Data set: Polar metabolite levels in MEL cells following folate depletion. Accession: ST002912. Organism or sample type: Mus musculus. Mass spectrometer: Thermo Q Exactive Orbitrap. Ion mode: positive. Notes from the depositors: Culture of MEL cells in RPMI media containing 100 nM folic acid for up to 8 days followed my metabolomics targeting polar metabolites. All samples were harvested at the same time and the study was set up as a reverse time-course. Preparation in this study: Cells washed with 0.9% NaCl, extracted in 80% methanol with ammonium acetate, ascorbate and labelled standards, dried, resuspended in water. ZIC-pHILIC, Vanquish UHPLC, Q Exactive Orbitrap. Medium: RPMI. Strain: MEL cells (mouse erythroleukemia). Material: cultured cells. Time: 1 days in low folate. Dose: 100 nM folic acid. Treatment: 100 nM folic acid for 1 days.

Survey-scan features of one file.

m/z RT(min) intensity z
117.088 4.74 3.3e5 -
240.071 4.74 2.2e5 -
162.998 4.74 2.0e5 -
291.157 4.74 8.2e4 -
170.092 4.74 7.8e4 -
291.172 4.74 7.6e4 -
748.611 4.74 7.2e4 -
138.066 4.74 6.5e4 -
702.539 4.74 5.6e4 -
357.249 4.76 3.2e5 1
328.172 4.76 1.4e5 -
202.034 4.76 9.6e4 -
311.185 4.76 8.0e4 -
198.112 4.78 9.1e4 -
720.587 4.78 8.6e4 -
783.570 4.78 6.8e4 -
281.174 4.78 6.2e4 -
418.047 4.78 6.0e4 -
229.154 4.81 2.6e5 -
311.037 4.81 7.4e4 -
211.169 4.81 7.4e4 -
156.102 4.81 7.2e4 -
156.138 4.81 7.0e4 -
168.091 4.81 6.8e4 -
246.170 4.81 6.5e4 -
280.162 4.81 6.3e4 -
70.065 4.81 6.1e4 -
342.191 4.81 5.8e4 -
227.139 4.83 5.4e5 -
73.076 4.83 3.5e5 -
207.124 4.83 1.7e5 -
576.410 4.83 1.6e5 -
227.084 4.83 1.1e5 -
267.077 4.83 1.1e5 -
282.982 4.83 9.5e4 -
257.151 4.83 8.3e4 -
268.103 4.83 7.8e4 -
129.109 4.83 7.4e4 -
138.102 4.83 7.3e4 -
464.161 4.83 6.9e4 -
775.638 4.83 6.6e4 -
342.227 4.83 6.5e4 -
410.174 4.83 6.3e4 -
148.097 4.83 6.2e4 -
340.258 4.83 6.0e4 -
121.084 4.86 5.1e5 -
176.105 4.86 3.4e5 -
210.050 4.86 1.5e5 -
174.107 4.86 1.5e5 -
230.175 4.86 6.9e4 -
137.065 4.86 6.8e4 -
178.118 4.88 2.0e5 -
149.060 4.88 1.8e5 -
186.149 4.88 1.5e5 -
391.218 4.88 1.3e5 -
114.073 4.88 1.0e5 -
420.201 4.88 1.0e5 -
98.096 4.88 9.7e4 -
343.295 4.88 8.6e4 -
308.091 4.88 8.6e4 -
198.095 4.88 7.1e4 -
747.573 4.88 6.3e4 -
260.160 4.88 5.9e4 -
275.233 4.88 5.8e4 -
150.027 4.88 5.6e4 -
128.101 4.90 7.2e5 -
143.154 4.90 4.0e5 -
111.081 4.90 3.9e5 -
140.079 4.90 2.8e5 -
158.090 4.90 2.7e5 -
171.103 4.90 2.5e5 -
165.113 4.90 1.6e5 -
112.095 4.90 9.6e4 -
83.060 4.90 9.5e4 -
570.457 4.90 8.1e4 -
785.587 4.90 8.0e4 -
429.279 4.90 7.8e4 -
260.070 4.90 7.4e4 -
167.084 4.90 6.7e4 -
201.087 4.90 6.7e4 -
143.081 4.93 6.5e5 -
220.077 4.93 3.0e5 -
169.084 4.93 2.0e5 -
103.054 4.93 1.3e5 -
308.117 4.93 9.8e4 -
91.743 4.93 9.5e4 -
371.326 4.93 8.1e4 -
131.049 4.93 7.5e4 -
255.087 4.93 7.4e4 -
766.534 4.93 7.2e4 -
770.603 4.93 6.5e4 -
425.931 4.93 6.4e4 -
267.195 4.93 6.3e4 -
340.212 4.93 6.0e4 -
296.258 4.93 5.8e4 -
336.325 4.95 1.1e5 -
151.012 4.95 8.1e4 -
172.097 4.95 6.6e4 -
177.120 4.95 5.9e4 -
297.169 4.95 5.8e4 -
